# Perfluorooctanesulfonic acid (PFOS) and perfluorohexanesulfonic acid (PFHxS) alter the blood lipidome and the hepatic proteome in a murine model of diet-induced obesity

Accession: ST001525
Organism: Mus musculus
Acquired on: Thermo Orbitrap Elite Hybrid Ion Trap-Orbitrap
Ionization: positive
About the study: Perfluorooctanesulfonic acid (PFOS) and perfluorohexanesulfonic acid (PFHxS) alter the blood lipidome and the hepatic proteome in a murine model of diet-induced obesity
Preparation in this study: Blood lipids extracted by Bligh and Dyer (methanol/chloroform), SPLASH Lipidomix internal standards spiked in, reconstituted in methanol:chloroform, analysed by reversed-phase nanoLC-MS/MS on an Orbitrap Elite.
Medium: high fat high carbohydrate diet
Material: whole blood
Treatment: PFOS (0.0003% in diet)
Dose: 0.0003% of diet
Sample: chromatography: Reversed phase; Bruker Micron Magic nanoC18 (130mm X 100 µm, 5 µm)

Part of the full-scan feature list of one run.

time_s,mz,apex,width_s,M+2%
154,434.208,3.0e4,21,-
154,371.197,2.6e4,13,-
154,361.139,1.8e4,17,-
159,471.102,1.9e4,17,-
159,435.220,1.4e4,13,-
163,514.108,9.5e3,13,-
167,386.007,1.5e4,22,-
171,392.024,1.7e4,18,-
171,425.018,1.0e4,22,-
171,398.041,6.4e3,18,-
171,376.974,6.3e3,22,-
171,387.071,6.3e3,18,-
171,470.099,3.8e3,30,-
171,446.046,3.7e3,22,-
171,409.968,3.3e3,22,-
171,421.329,2.4e3,22,-
171,442.300,2.1e3,22,-
171,386.034,1.6e3,18,-
176,431.035,7.7e3,22,-
176,415.985,7.1e3,22,-
176,425.287,7.0e3,35,-
176,372.021,5.9e3,18,-
176,411.029,5.8e3,22,-
176,357.013,2.8e3,22,-
176,516.130,2.8e3,18,-
176,452.870,2.7e3,17,-
176,527.998,2.0e3,18,-
176,363.090,1.6e3,14,-
176,481.154,1.5e3,22,-
176,359.240,1.2e3,22,-
180,1072.306,2.0e4,22,90
180,834.219,1.9e4,22,54
180,839.174,7.9e3,17,51
180,1077.261,7.5e3,13,-
180,542.120,7.1e3,35,-
180,495.063,6.8e3,30,-
180,924.269,6.2e3,17,69
180,998.287,6.1e3,13,68
180,759.221,5.8e3,26,32
180,1148.324,5.3e3,13,39
180,1220.343,4.5e3,17,-
180,1146.324,4.5e3,17,-
180,776.232,4.3e3,17,41
180,1080.260,4.0e3,13,-
180,615.139,3.8e3,26,-
180,422.002,3.8e3,18,-
180,527.069,3.3e3,26,-
180,760.200,3.2e3,17,65
180,929.224,3.2e3,13,-
180,1294.363,2.8e3,13,-
180,864.266,2.6e3,17,-
180,892.271,2.4e3,17,-
180,1003.242,2.1e3,13,79
180,628.194,2.1e3,17,-
180,931.223,2.0e3,13,-
180,702.212,1.8e3,17,-
180,908.237,1.7e3,13,-
180,354.078,1.5e3,17,-
180,555.173,1.2e3,17,-
180,875.178,1.1e3,26,-
180,402.964,1.1e3,17,-
185,610.183,3.1e4,43,24
185,469.098,1.8e4,39,-
185,360.028,1.2e4,36,-
185,361.025,9.7e3,39,-
185,684.202,5.8e3,26,36
185,469.328,2.7e3,22,-
185,1128.314,2.7e3,13,-
185,358.071,2.3e3,22,-
185,601.087,2.2e3,26,-
185,564.073,2.0e3,57,-
185,544.117,1.6e3,26,-
185,565.071,1.5e3,57,-
185,492.052,9.1e2,28,-
193,1334.346,2.6e3,20,72
193,595.137,2.1e3,36,42
193,726.164,1.8e3,26,-
193,669.156,1.6e3,22,-
193,580.123,1.5e3,33,-
193,654.125,8.8e2,23,-
197,1112.289,2.1e4,22,59
197,593.158,1.7e4,1208,30
197,577.126,1.4e4,42,-
197,963.251,1.4e4,33,80
197,889.232,1.3e4,33,63
197,1186.308,1.3e4,32,66
197,741.195,1.1e4,23,42
197,1185.307,1.0e4,33,-
197,1259.326,7.3e3,28,-
197,447.099,6.4e3,37,20
197,800.183,5.5e3,36,43
197,373.080,4.6e3,127,-
197,651.145,3.7e3,36,32
197,521.119,2.4e3,36,-
197,431.068,2.3e3,163,-
197,418.995,2.2e3,109,-
197,1333.345,1.7e3,24,-
197,947.220,1.0e3,17,-
197,727.144,8.7e2,10,-
199,667.176,6.1e3,37,40
199,873.201,1.5e3,26,57
199,507.101,1.2e3,41,-
199,389.112,8.8e2,15,-
200,1111.288,1.8e4,32,-
200,725.164,2.8e3,23,-
200,1021.238,1.5e3,18,92
200,607.210,1.4e3,37,-
200,1337.342,1.4e3,26,-
200,374.102,1.1e3,41,-
200,637.093,9.6e2,37,-
202,799.183,9.2e3,36,-
202,447.123,4.5e3,44,-
202,579.122,4.4e3,44,-
202,653.124,2.0e3,60,-
202,803.179,1.1e3,32,-
205,423.064,1.1e3,14,-
211,434.882,1.7e3,19,-
213,482.855,1.1e3,10,-
215,1149.324,1.9e3,18,-
215,400.936,1.1e3,28,-
215,906.259,1.0e3,19,-
217,430.914,2.2e3,33,-
217,454.901,1.8e3,39,-
218,560.871,1.9e3,35,-
222,430.853,1.1e3,16,-
226,424.897,2.7e3,35,-
226,436.890,1.8e3,39,-
229,495.063,1.1e3,42,-
254,1130.315,1.2e3,17,-
255,852.249,1.1e4,34,-
255,1072.307,6.7e3,34,88
255,854.247,2.7e3,22,-
257,850.251,2.2e4,34,-
257,855.206,4.5e3,34,52
257,1221.345,1.9e3,26,-
257,1077.262,1.2e3,22,-
257,908.257,9.0e2,15,-
259,924.270,2.0e3,20,-
259,998.288,1.8e3,25,-
259,926.268,1.4e3,32,-
261,543.117,2.4e3,102,-
261,436.090,8.9e2,22,-
262,596.132,1.2e3,72,-
262,666.699,8.7e2,79,-
264,464.143,5.4e3,134,-
264,542.120,3.4e3,105,-
264,550.217,1.1e3,110,-
268,612.180,6.5e3,148,-
268,684.203,5.8e3,143,-
268,616.140,1.2e3,103,-
268,350.987,9.1e2,47,-
270,541.121,9.0e3,108,-
270,686.200,2.2e3,116,27
270,601.088,1.6e3,119,-
270,689.158,9.1e2,109,-
271,538.162,1.1e4,147,11
275,613.181,2.8e3,148,-
275,522.113,1.1e3,133,-
278,615.139,2.7e3,102,-
281,404.819,9.5e2,66,-
287,602.088,8.8e2,30,-
288,527.069,2.2e3,137,-
288,617.137,9.1e2,67,-
289,685.203,3.0e3,145,-
294,1185.307,8.2e3,24,81
294,1077.262,5.5e3,25,-
294,1260.327,5.1e3,25,-
294,965.249,5.1e3,27,-
294,892.230,2.5e3,27,-
294,1004.244,1.7e3,10,-
294,1043.265,1.4e3,39,-
294,1228.299,1.3e3,24,-
294,707.169,1.2e3,10,-
298,1072.307,3.3e4,24,85
298,1037.270,2.4e4,25,-
298,836.217,1.2e4,24,-
298,1112.289,9.5e3,22,-
298,924.270,8.8e3,24,-
298,1111.288,8.3e3,24,-
298,998.288,8.2e3,24,-
298,963.251,6.8e3,27,-
298,1220.344,6.8e3,24,-
298,1146.325,6.7e3,24,94
298,799.183,6.1e3,9,53
298,926.267,5.7e3,24,-
298,777.233,4.4e3,27,-
298,1294.363,3.9e3,10,-
298,1001.287,3.6e3,24,-
298,839.175,3.6e3,24,-
298,1262.325,3.4e3,22,-
298,1080.261,3.2e3,27,-
298,1115.285,3.0e3,24,-
298,1128.315,3.0e3,27,-
298,547.618,3.0e3,24,-
298,864.266,2.8e3,15,-
298,1150.325,2.2e3,25,-
298,929.225,1.8e3,24,-
298,906.259,1.8e3,25,-
298,760.201,1.8e3,25,-
298,428.074,1.5e3,25,-
